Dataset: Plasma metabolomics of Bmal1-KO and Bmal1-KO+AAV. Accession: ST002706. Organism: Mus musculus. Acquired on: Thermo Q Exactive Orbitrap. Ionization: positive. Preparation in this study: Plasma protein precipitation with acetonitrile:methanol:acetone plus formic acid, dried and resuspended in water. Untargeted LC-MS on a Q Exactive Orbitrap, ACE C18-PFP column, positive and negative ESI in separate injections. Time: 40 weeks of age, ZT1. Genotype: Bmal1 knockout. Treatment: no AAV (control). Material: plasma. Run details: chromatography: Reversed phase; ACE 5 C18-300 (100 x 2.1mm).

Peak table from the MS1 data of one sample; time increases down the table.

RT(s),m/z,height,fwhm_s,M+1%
49,537.194,6.3e5,2,17
49,216.922,6.0e5,2,-
49,348.078,2.3e5,2,-
49,411.912,2.1e5,2,-
49,226.952,1.8e5,1,-
49,238.038,1.7e5,2,-
49,234.893,1.4e5,1,-
49,293.998,6.1e5,2,-
49,208.890,5.6e5,3,-
49,210.016,5.3e5,2,19
49,204.009,5.0e5,1,-
49,337.979,4.1e5,2,-
49,222.867,3.9e5,2,-
49,113.071,3.4e5,3,-
49,331.109,3.3e5,3,-
49,395.938,2.9e5,2,-
49,172.094,2.6e5,1,-
49,106.951,2.2e5,2,-
49,260.052,2.1e5,2,-
49,177.099,2.0e5,2,-
49,266.848,2.0e5,2,-
49,220.996,1.8e5,2,-
49,553.166,1.7e5,1,-
49,225.990,1.5e5,2,-
49,330.995,1.4e5,2,-
49,252.014,1.4e5,2,-
49,209.003,1.2e5,2,-
49,205.024,1.2e5,2,-
49,373.180,1.2e5,1,-
49,280.825,1.1e5,2,-
49,189.073,6.8e5,2,-
49,335.983,6.8e5,2,-
49,98.996,5.5e5,2,-
49,351.956,3.5e5,2,-
49,393.941,3.2e5,2,-
49,232.897,2.8e5,2,-
49,148.935,2.6e5,2,-
49,353.954,2.4e5,2,-
49,409.915,1.8e5,2,-
49,164.079,1.7e5,1,-
49,453.897,1.7e5,2,-
49,395.160,1.5e5,2,-
49,160.964,1.5e5,2,-
49,70.065,1.5e5,2,-
49,451.899,1.4e5,2,-
49,206.039,1.3e5,2,-
49,346.012,1.3e5,2,-
49,147.112,1.3e5,3,-
49,200.040,1.2e5,3,-
49,144.992,1.1e5,3,-
50,189.134,9.1e5,1,-
50,264.851,2.1e5,2,-
50,417.143,1.9e5,1,-
50,288.054,1.4e5,2,-
50,527.829,1.0e5,2,-
50,181.008,8.7e5,2,-
50,162.076,7.4e5,3,-
50,141.065,1.6e5,1,-
50,237.044,1.4e5,1,-
50,158.092,1.1e5,2,-
50,75.045,9.7e5,3,-
50,315.163,3.2e5,1,-
50,320.130,2.6e5,1,-
50,184.057,2.1e5,3,-
50,130.086,2.0e5,3,-
50,130.097,1.9e5,2,-
50,164.127,1.9e5,2,-
50,133.097,1.9e5,2,-
50,238.966,1.7e5,2,-
50,309.128,6.4e5,3,-
50,90.092,2.8e5,1,-
50,306.212,2.0e5,1,-
50,192.979,1.7e5,2,-
50,321.078,1.3e5,3,-
50,177.007,1.3e5,2,-
50,134.027,1.2e5,2,-
50,292.197,1.2e5,1,-
50,400.091,3.3e5,1,-
50,378.109,1.6e5,2,-
50,161.029,1.1e5,1,-
51,146.081,3.4e5,4,-
51,221.152,2.1e5,2,-
51,76.040,1.1e5,2,-
51,443.033,1.1e5,2,-
51,188.175,7.9e5,2,11
51,134.081,9.3e5,3,-
51,278.944,4.4e5,3,-
51,365.104,2.7e5,4,-
51,472.822,1.9e5,3,-
51,145.097,1.6e5,2,-
51,399.012,1.6e5,1,-
51,168.043,1.4e5,2,-
51,234.962,1.2e5,2,-
51,338.899,1.1e5,2,-
51,383.040,7.6e5,2,7
51,334.905,7.1e5,3,-
51,361.095,5.4e5,2,-
51,254.964,5.0e5,2,-
51,376.890,4.4e5,3,-
51,361.058,3.7e5,2,-
51,182.029,3.6e5,2,-
51,195.073,3.0e5,2,-
51,392.864,2.6e5,2,-
51,394.861,2.3e5,3,-
51,339.075,2.2e5,2,-
51,83.061,2.2e5,3,-
51,271.002,1.8e5,2,-
51,292.920,1.7e5,2,-
51,88.076,1.4e5,3,-
51,488.795,1.3e5,2,-
51,494.804,1.2e5,2,-
51,478.973,1.1e5,2,-
51,276.947,9.8e5,3,-
51,336.902,5.1e5,2,-
51,143.031,2.7e5,4,-
51,441.035,2.5e5,3,-
51,190.025,2.3e5,2,-
51,397.034,2.0e5,2,-
51,380.884,1.8e5,2,-
51,434.848,1.6e5,2,-
51,160.048,1.4e5,2,-
51,215.016,1.3e5,2,-
51,350.010,1.3e5,2,-
51,490.793,1.1e5,1,-
51,372.879,1.0e5,2,-
52,119.083,8.0e5,3,-
52,378.887,4.2e5,3,-
52,113.032,2.9e5,2,-
52,354.908,2.5e5,3,-
52,356.905,2.5e5,2,-
52,476.975,1.9e5,2,-
52,322.926,1.8e5,3,-
52,436.845,1.7e5,2,-
52,470.825,1.4e5,2,-
52,419.016,1.4e5,2,-
52,452.819,1.3e5,3,-
52,199.005,1.3e5,2,-
52,296.950,1.2e5,2,-
52,328.029,1.1e5,2,-
52,412.865,1.1e5,1,-
52,510.778,1.1e5,2,-
52,396.858,1.0e5,2,-
52,173.055,2.8e5,2,-
52,414.863,1.5e5,2,-
52,370.881,1.3e5,2,-
52,474.818,1.3e5,2,-
52,155.045,2.3e5,3,-
52,131.057,2.2e5,2,-
52,106.111,1.8e5,1,-
52,160.097,1.7e5,2,-
52,260.052,1.4e5,3,-
52,291.067,1.6e5,3,-
52,201.036,1.5e5,2,-
52,247.089,1.4e5,2,-
52,371.065,1.1e5,1,-
52,338.154,2.8e5,3,-
52,204.086,1.6e5,3,-
52,213.084,1.1e5,2,-
52,360.136,1.1e5,3,-
53,81.034,3.7e5,3,-
53,255.044,2.4e5,2,-
53,182.102,4.4e5,2,-
53,302.974,2.8e5,2,-
53,106.111,2.4e5,2,-
53,327.127,2.3e5,2,-
53,225.107,2.0e5,2,-
53,206.045,2.0e5,2,-
53,264.999,1.9e5,2,-
53,304.971,1.8e5,2,-
53,192.046,1.5e5,2,-
53,178.008,1.2e5,3,-
53,247.042,1.2e5,2,-
53,362.929,1.1e5,2,-
53,351.125,7.6e5,2,12
53,165.075,7.0e5,3,-
53,329.143,1.6e5,1,-
53,205.029,1.6e5,2,-
53,115.087,1.4e5,2,-
53,249.027,1.3e5,2,-
53,131.106,1.1e5,1,-
53,231.010,6.2e5,4,-
53,111.044,4.0e5,3,-
53,182.048,3.5e5,2,-
53,191.102,3.2e5,3,-
53,176.066,2.1e5,2,-
53,147.065,2.1e5,3,-
53,208.956,1.5e5,2,-
53,131.533,1.2e5,2,-
53,105.104,4.7e5,3,-
53,277.089,4.5e5,3,10
53,156.026,3.2e5,2,-
53,252.992,3.0e5,4,-
53,166.971,2.1e5,2,-
53,181.008,1.6e5,3,-
53,220.181,1.6e5,2,-
54,150.997,8.7e5,3,-
54,87.044,6.3e5,10,-
54,83.049,1.9e5,3,-
54,494.841,1.7e5,4,-
54,125.060,1.5e5,6,-
54,274.974,1.5e5,4,-
54,135.080,1.1e5,2,-
54,227.943,1.1e5,3,-
54,167.106,1.0e5,1,-
54,275.951,1.4e5,2,-
54,83.061,2.9e5,13,-
54,205.081,2.6e5,3,-
54,293.062,1.8e5,3,-
54,111.080,1.4e5,6,-
54,318.115,1.2e5,2,-
54,106.114,1.1e5,3,-
54,291.924,1.1e5,1,-
54,125.023,1.0e5,7,-
54,85.029,9.7e5,1,-
54,117.068,7.6e5,2,-
54,277.948,1.1e5,2,-
54,154.026,5.8e5,2,-
54,307.099,1.5e5,2,-
54,217.992,1.5e5,2,-
54,176.008,1.4e5,2,-
54,325.111,1.7e5,4,-
55,300.106,2.3e5,2,-
55,322.088,1.8e5,2,-
55,202.978,1.6e5,3,-
55,195.023,1.0e5,3,-
55,134.027,5.3e5,2,-
55,120.987,4.5e5,2,-
55,124.075,3.4e5,3,-
55,188.175,2.2e5,3,-
55,130.966,1.5e5,4,-
55,211.043,2.3e5,2,-
55,112.051,1.8e5,2,-
55,203.131,1.5e5,2,-
55,167.106,1.0e5,2,-
55,257.073,5.6e5,2,10
55,273.047,5.4e5,1,-
55,270.965,1.6e5,2,-
55,157.083,1.5e5,5,-
55,171.051,1.1e5,3,-
55,81.070,1.0e5,2,-
55,161.091,4.9e5,2,-
55,159.969,3.6e5,7,-
55,335.094,1.5e5,5,-
55,165.090,1.1e5,3,-
55,130.526,1.1e5,3,-
56,141.958,9.5e5,7,-
56,198.097,7.0e5,6,-
56,365.104,6.8e5,2,16
56,158.961,3.3e5,5,-
56,182.985,2.4e5,5,-
56,131.930,2.1e5,3,-
56,280.994,1.7e5,3,-
56,265.022,2.3e5,5,-
56,172.956,2.1e5,4,-
56,184.985,1.1e5,5,-
56,139.531,2.9e5,4,-
56,175.071,1.1e5,2,-
56,189.123,1.1e5,2,-
56,72.055,1.6e5,1,-
56,141.090,1.5e5,2,-
56,271.137,1.3e5,1,-
56,148.096,5.7e5,3,-
56,252.174,3.4e5,2,-
56,212.016,2.2e5,2,-
56,173.051,1.9e5,2,-
56,254.149,1.8e5,1,-
56,152.021,1.3e5,2,-
56,319.003,1.0e5,1,-
57,176.040,9.5e5,2,-
57,157.077,4.1e5,2,-
57,184.057,3.5e5,2,-
57,285.127,3.3e5,1,-
57,192.014,2.6e5,1,-
57,541.082,1.1e5,1,-
57,163.111,2.6e5,9,-
57,261.045,2.4e5,2,-
57,389.972,2.1e5,1,-
57,307.109,1.1e5,1,-
57,548.054,1.0e5,1,-
57,119.016,9.2e5,2,-
57,375.017,3.1e5,2,-
57,361.018,2.4e5,2,-
57,519.099,2.2e5,2,-
57,417.000,2.0e5,1,-
57,298.100,1.9e5,1,-
57,255.037,1.6e5,1,-
57,448.123,1.2e5,1,-
57,490.111,1.1e5,1,-
57,359.043,7.8e5,2,7
57,367.990,6.5e5,2,-
57,250.159,4.3e5,3,-
57,98.058,2.0e5,1,-
57,468.130,1.6e5,1,-
57,383.964,1.5e5,2,-
57,278.080,1.2e5,2,-
57,353.034,7.8e5,2,14
57,266.164,7.5e5,1,-
57,72.056,3.0e5,1,-
57,87.079,2.1e5,2,-
57,115.050,1.4e5,3,-
57,128.070,1.4e5,3,-
58,651.132,2.3e5,2,-
58,210.163,2.3e5,2,-
58,93.074,1.7e5,2,-
58,187.107,1.4e5,2,-
58,645.123,2.3e5,2,-
58,256.056,1.9e5,2,-
58,660.079,1.8e5,2,-
58,71.050,1.4e5,2,-
58,923.214,1.3e5,2,-
58,424.166,7.1e5,2,-
58,333.052,5.8e5,5,-
58,205.118,3.6e5,2,-
58,638.097,3.6e5,5,38
58,631.124,2.5e5,2,-
58,952.168,1.7e5,1,-
58,157.047,1.6e5,2,-
58,344.013,1.3e5,1,-
58,245.135,6.3e5,2,-
58,609.146,5.8e5,3,31
58,191.102,4.3e5,2,-
58,141.091,1.6e5,4,-
59,279.119,2.6e5,2,-
59,117.085,6.5e5,2,-
59,269.124,6.2e5,1,-
59,115.063,4.2e5,2,-
59,930.187,2.6e5,2,-
59,368.165,2.5e5,1,-
59,88.039,3.9e5,8,-
59,231.145,3.8e5,2,-
59,901.234,2.6e5,2,-
59,292.575,1.6e5,2,-
59,406.154,2.6e5,1,-
59,152.070,1.9e5,2,-
59,102.051,1.6e5,1,-
59,139.052,1.1e5,2,-
60,190.118,5.8e5,2,-
60,921.239,2.2e5,2,-
60,251.113,1.5e5,1,-
60,931.186,1.3e5,3,-
60,80.948,3.0e5,1,-
60,102.051,1.6e5,2,-
60,332.055,7.7e5,6,-
60,279.190,5.4e5,2,-
60,299.158,3.6e5,1,-
60,338.065,2.9e5,2,-
60,165.013,2.5e5,1,-
60,70.013,2.4e5,1,-
60,349.015,1.9e5,4,-
60,184.094,1.9e5,1,-
60,88.023,1.9e5,2,-
60,86.060,1.9e5,4,-
60,82.027,1.4e5,2,-
60,173.091,2.5e5,2,-
60,649.095,1.5e5,2,-
60,184.985,1.5e5,2,-
61,355.012,4.5e5,3,-
61,496.339,3.9e5,2,-
61,166.026,3.0e5,2,-
61,169.122,1.6e5,10,-
61,163.110,6.8e5,3,-
61,102.091,1.8e5,2,-
61,623.134,1.8e5,7,-
61,357.007,2.5e5,2,-
61,116.107,2.3e5,2,-
61,647.098,2.0e5,1,-
61,121.050,1.8e5,1,-
61,132.056,1.4e5,2,-
61,639.103,1.2e5,4,-
61,127.112,2.9e5,373,-
61,294.233,1.4e5,4,-
62,359.005,2.1e5,3,-
62,75.044,2.0e5,4,-
62,190.014,1.7e5,3,-
62,127.050,9.1e5,2,-
62,205.081,5.7e5,10,-
62,134.044,5.7e5,11,-
62,176.055,3.0e5,9,-
62,112.076,2.8e5,2,-
62,141.091,1.6e5,1,-
62,168.032,2.3e5,3,-
62,70.065,1.8e5,4,-
62,211.068,1.7e5,7,-
62,253.179,1.4e5,10,-
62,158.037,1.4e5,2,-
62,129.102,1.3e5,2,-
63,297.107,1.2e5,2,-
63,263.087,1.3e5,4,-
63,86.060,1.1e5,1,-
63,350.015,3.6e5,5,-
63,153.091,2.5e5,98,-
63,102.051,1.1e5,3,-
63,100.076,1.7e5,2,-
64,143.081,8.1e5,4,-
64,175.031,5.5e5,11,-
64,145.097,1.5e5,4,-
64,235.169,1.4e5,5,-
64,72.081,1.3e5,2,-
64,183.080,1.2e5,8,-
64,129.066,3.3e5,4,-
